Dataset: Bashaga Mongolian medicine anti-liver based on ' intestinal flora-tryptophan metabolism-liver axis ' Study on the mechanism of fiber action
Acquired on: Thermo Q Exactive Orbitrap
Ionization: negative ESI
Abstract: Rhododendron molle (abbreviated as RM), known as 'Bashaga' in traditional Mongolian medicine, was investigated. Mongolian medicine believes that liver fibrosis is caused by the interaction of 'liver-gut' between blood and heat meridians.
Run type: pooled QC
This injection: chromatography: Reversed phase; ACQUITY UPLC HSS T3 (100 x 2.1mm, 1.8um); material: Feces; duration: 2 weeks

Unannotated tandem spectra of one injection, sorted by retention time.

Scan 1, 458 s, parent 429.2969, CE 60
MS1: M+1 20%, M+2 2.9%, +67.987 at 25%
72.0438  191
87.0550  999
99.0548  837
165.9311  186
193.9930  220
227.8697  238
289.0251  178
298.9947  201
303.1912  203

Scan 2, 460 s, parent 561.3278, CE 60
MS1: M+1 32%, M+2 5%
70.9705  873
105.8838  815
162.9904  914
431.5187  999

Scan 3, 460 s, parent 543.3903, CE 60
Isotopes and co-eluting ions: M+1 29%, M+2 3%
53.2975  662
66.6678  832
69.0835  732
81.8591  904
87.7403  977
88.4395  822
104.5063  836
105.3409  838
151.5755  896
166.7855  999
202.9706  887
250.6830  997
341.3629  972

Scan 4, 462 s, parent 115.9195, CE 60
99.9244  999
100.9244  35
115.9194  104

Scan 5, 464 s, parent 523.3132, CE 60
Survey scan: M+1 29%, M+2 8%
78.9575  850
79.9559  797
89.9224  749
136.0802  796
242.1416  811
449.2461  847
475.3507  999

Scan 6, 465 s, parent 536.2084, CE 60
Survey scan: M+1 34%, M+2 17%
54.9418  48
59.0233  38
59.0664  51
60.9904  43
71.0983  49
78.9576  999
96.9589  83
109.9688  51
124.9871  52
190.0821  57
364.8935  55
430.2224  60
491.6742  50
520.8497  69

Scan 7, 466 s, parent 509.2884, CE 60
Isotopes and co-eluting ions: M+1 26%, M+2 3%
60.9394  50
62.0525  52
71.9324  51
78.9576  999
96.9584  68
311.7858  62
317.7080  72

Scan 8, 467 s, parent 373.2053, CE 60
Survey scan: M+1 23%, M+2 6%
59.9205  28
65.1272  29
70.7145  27
79.9560  999
92.3424  174
99.1985  27
99.8295  29
119.6583  28
164.7352  28
176.6415  27
176.7682  29
227.6493  31
356.9300  31

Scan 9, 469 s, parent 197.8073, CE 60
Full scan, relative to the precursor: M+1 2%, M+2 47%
61.9869  159
103.9186  26
160.8409  341
162.8381  999

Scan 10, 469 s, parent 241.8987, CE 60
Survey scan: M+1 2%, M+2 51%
61.9869  240
103.9189  999

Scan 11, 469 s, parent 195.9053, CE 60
61.9870  143
103.9189  560
160.8411  999

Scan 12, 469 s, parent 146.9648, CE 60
58.9575  32
61.9870  999
87.9239  73

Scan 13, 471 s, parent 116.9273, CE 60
99.9244  999
100.9245  134
116.9272  137

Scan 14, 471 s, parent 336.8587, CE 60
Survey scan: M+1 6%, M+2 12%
51.7582  457
60.4488  553
71.3852  472
74.4141  614
84.3714  699
90.4055  571
92.3423  999
108.5104  548
204.7948  579

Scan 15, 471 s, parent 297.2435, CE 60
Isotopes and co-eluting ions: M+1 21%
130.0654  622
134.8933  999
152.9389  542
160.1514  585
297.2419  745

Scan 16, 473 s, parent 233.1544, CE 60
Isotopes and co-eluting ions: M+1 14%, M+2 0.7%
53.2145  387
62.5236  552
92.3415  999
98.3410  416
103.2014  410
188.7174  465
217.1231  688
233.1549  913

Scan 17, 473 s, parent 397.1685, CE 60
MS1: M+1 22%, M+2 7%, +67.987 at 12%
71.0329  122
76.0185  123
76.9398  129
81.8681  149
87.8954  119
99.9249  999
116.9271  930
305.9667  174

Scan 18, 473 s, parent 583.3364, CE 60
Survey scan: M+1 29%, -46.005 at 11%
61.9869  999
78.9575  29
86.0682  24
111.1081  26
520.9019  37

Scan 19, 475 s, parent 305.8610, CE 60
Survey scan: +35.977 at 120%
55.0317  330
73.7693  422
92.3457  999

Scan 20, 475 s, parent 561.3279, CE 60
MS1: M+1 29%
63.9856  637
118.0824  787
140.8623  761
155.1050  702
427.1948  999
495.7319  865

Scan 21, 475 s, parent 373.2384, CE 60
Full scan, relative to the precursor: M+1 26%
61.0578  407
75.9680  435
79.9558  923
149.0600  999
246.1887  534
326.0085  523

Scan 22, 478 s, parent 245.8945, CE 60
61.9869  999

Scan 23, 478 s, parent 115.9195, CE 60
99.9244  999
100.9245  38
115.9194  93

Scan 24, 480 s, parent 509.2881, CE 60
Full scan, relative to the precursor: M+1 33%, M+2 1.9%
73.1045  120
78.9575  999
164.2110  105
195.0720  108
231.2905  118

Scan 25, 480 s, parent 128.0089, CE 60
50.1776  613
51.4987  712
56.1986  712
57.9947  723
61.6728  733
71.5227  702
79.2849  801
92.3460  999
97.5021  941

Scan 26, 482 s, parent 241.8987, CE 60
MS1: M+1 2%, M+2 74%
61.9869  205
103.9188  999

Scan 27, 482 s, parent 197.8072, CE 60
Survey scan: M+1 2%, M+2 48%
61.9869  131
92.3436  86
95.3726  21
127.8038  22
137.3367  20
139.4845  23
160.2975  25
160.8411  347
162.8381  999

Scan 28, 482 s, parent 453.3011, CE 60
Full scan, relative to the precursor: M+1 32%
78.9575  999
150.9799  649
178.1504  761
228.0248  629
404.6685  775

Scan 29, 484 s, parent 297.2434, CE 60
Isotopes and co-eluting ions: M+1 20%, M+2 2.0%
79.8951  442
103.0860  343
130.9747  423
267.0660  422
297.2430  999

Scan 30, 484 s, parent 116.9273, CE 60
99.9244  999
100.9245  117
116.9272  135

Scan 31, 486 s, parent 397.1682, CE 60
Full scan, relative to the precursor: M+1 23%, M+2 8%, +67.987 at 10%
57.9444  57
67.9253  52
99.9243  999
115.9189  104
116.9271  667
168.2065  68
370.8440  74

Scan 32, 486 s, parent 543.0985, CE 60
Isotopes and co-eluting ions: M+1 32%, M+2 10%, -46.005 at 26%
59.9853  620
62.0272  660
473.1295  804
520.8843  999

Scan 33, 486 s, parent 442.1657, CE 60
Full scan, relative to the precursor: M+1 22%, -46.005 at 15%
50.0525  713
99.9240  999
117.8734  872
153.9405  924
153.9557  802
181.9776  871

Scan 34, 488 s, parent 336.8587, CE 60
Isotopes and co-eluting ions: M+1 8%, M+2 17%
64.1665  399
65.2070  401
70.7960  460
92.3401  999
92.3458  852
92.5934  390
92.6918  440
143.3721  451
156.7651  513
192.3116  427

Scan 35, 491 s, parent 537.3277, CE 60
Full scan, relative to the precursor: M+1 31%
78.9573  999
96.9590  961
190.0468  500
445.6734  535

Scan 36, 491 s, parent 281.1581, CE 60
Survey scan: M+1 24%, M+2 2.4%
50.2914  681
56.4737  624
61.2878  737
67.4483  799
68.4378  712
95.3526  799
103.1134  806
137.3923  831
138.4250  850
160.5366  795
177.9379  999
222.9081  895

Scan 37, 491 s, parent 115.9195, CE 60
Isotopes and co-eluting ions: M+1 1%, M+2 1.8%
99.9245  999
100.9246  38
115.9194  112

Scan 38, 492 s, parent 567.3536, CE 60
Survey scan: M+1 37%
68.9895  804
72.9613  864
78.9579  820
244.9741  764
390.3026  837
407.6580  936
535.5317  999

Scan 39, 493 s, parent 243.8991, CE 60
61.9869  999
89.9240  32

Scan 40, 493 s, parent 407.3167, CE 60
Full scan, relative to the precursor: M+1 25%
53.9420  619
75.0516  552
110.9462  661
190.0693  846
316.1409  797
326.0365  699
336.1353  686
407.3170  999
